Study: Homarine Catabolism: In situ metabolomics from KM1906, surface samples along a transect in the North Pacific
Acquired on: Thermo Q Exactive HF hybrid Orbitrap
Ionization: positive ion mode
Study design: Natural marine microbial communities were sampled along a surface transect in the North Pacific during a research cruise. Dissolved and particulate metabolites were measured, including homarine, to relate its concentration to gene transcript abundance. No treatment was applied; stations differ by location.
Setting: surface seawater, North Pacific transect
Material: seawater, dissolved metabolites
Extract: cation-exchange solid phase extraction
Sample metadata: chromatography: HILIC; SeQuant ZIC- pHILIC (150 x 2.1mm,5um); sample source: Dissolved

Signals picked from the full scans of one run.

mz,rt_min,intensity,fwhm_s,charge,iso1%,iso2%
604.822,16.24,1.6e4,9,-,-,-
122.097,16.26,2.4e4,57,-,-,-
295.973,16.26,2.3e4,146,-,-,-
499.894,16.26,2.3e4,76,-,-,-
426.884,16.26,1.7e4,44,-,-,-
151.112,16.26,1.5e4,23,-,-,-
101.035,16.26,1.5e4,68,-,-,-
392.960,16.27,4.2e4,165,-,-,-
121.076,16.27,2.0e4,21,-,-,-
216.160,16.27,1.8e4,39,-,-,-
622.876,16.27,1.7e4,21,-,-,-
241.003,16.27,1.5e4,34,-,-,-
314.147,16.31,1.6e4,65,-,-,-
244.933,16.32,5.1e4,169,-,-,-
444.895,16.32,3.0e4,126,-,-,-
140.143,16.37,1.8e4,40,-,-,-
344.918,16.38,1.7e4,10,-,-,-
232.114,16.38,1.6e4,20,-,-,-
577.871,16.45,2.1e4,56,-,-,-
107.061,16.46,2.0e4,9,-,-,-
109.076,16.46,1.8e4,198,-,-,-
99.067,16.46,1.7e4,77,-,-,-
72.045,16.46,1.5e4,53,-,-,-
165.068,16.48,1.8e4,12,-,-,-
482.837,16.51,2.2e4,91,-,-,-
162.907,16.52,1.7e4,67,-,-,-
334.090,16.52,1.7e4,104,-,-,-
503.865,16.52,1.5e4,90,-,-,-
141.051,16.56,4.7e4,127,-,-,-
243.937,16.56,1.9e4,135,-,-,-
548.870,16.59,1.9e4,8,-,-,-
469.939,16.60,6.3e4,174,-,-,-
468.942,16.60,2.1e4,30,-,-,-
512.949,16.60,1.6e4,40,-,-,-
113.060,16.65,1.6e4,27,-,-,-
164.136,16.68,2.2e4,96,-,-,-
240.918,16.70,2.2e4,16,-,-,-
471.936,16.70,1.6e4,39,-,-,-
304.900,16.71,3.8e4,105,-,-,-
75.094,16.71,1.5e4,54,-,-,-
402.885,16.73,3.3e4,72,-,-,-
170.154,16.74,1.9e4,120,-,-,-
320.969,16.74,1.9e4,137,-,-,-
195.122,16.74,1.6e4,57,-,-,-
416.862,16.74,1.5e4,14,-,-,-
124.041,16.76,2.1e4,23,-,-,-
462.147,16.78,1.8e4,70,-,-,-
208.127,16.78,1.5e4,73,-,-,-
401.887,16.79,5.5e4,97,-,-,-
124.042,16.79,2.1e4,23,-,-,-
521.876,16.79,2.1e4,29,-,-,-
107.061,16.79,1.5e4,18,-,-,-
383.877,16.82,2.1e4,67,-,-,-
122.060,16.82,1.5e4,38,-,-,-
249.185,16.82,1.5e4,94,-,-,-
362.929,16.84,3.1e4,95,-,-,-
604.821,16.84,1.7e4,76,-,-,-
460.854,16.84,1.5e4,16,-,-,-
97.051,16.85,1.6e4,23,-,-,-
71.050,16.85,1.5e4,46,-,-,-
128.107,16.87,1.8e4,262,-,-,-
202.144,16.87,1.6e4,17,-,-,-
379.902,16.87,1.6e4,45,-,-,-
189.114,16.87,1.5e4,93,-,-,-
595.882,16.87,1.5e4,37,-,-,-
475.894,16.89,2.5e4,118,-,-,-
227.249,16.89,1.6e4,46,-,-,-
72.045,16.90,1.5e4,64,-,-,-
357.920,16.92,1.5e4,31,-,-,-
480.861,16.92,1.5e4,16,-,-,-
581.842,16.95,1.9e4,50,-,-,-
303.903,16.95,1.6e4,61,-,-,-
159.022,16.95,1.5e4,6,-,-,-
100.040,16.96,2.3e4,38,-,-,-
421.873,16.96,1.9e4,29,-,-,-
115.051,16.98,1.5e4,45,-,-,-
198.001,16.98,1.5e4,23,-,-,-
457.880,17.01,2.9e4,99,-,-,-
266.915,17.04,2.3e4,80,-,-,-
356.280,17.04,2.0e4,50,-,-,-
395.920,17.07,4.8e4,137,-,-,-
422.870,17.09,4.4e4,80,-,-,-
323.910,17.09,2.3e4,84,-,-,-
340.349,17.09,1.6e4,12,-,-,-
261.121,17.09,1.6e4,56,-,-,-
197.017,17.09,1.6e4,20,-,-,-
124.042,17.10,2.2e4,28,-,-,-
344.892,17.12,3.3e4,52,-,-,-
600.850,17.14,2.8e4,132,-,-,-
97.065,17.15,1.6e4,113,-,-,-
382.877,17.18,5.5e4,100,-,-,-
136.950,17.18,3.3e4,66,-,-,-
143.011,17.18,1.5e4,78,-,-,-
77.039,17.25,4.4e4,42,-,-,-
473.898,17.25,2.6e4,68,-,-,-
213.077,17.25,1.5e4,10,-,-,-
144.928,17.26,6.5e4,79,-,-,-
78.956,17.26,2.8e4,79,-,-,-
117.103,17.26,2.2e4,47,-,-,-
129.957,17.28,1.5e4,45,-,-,-
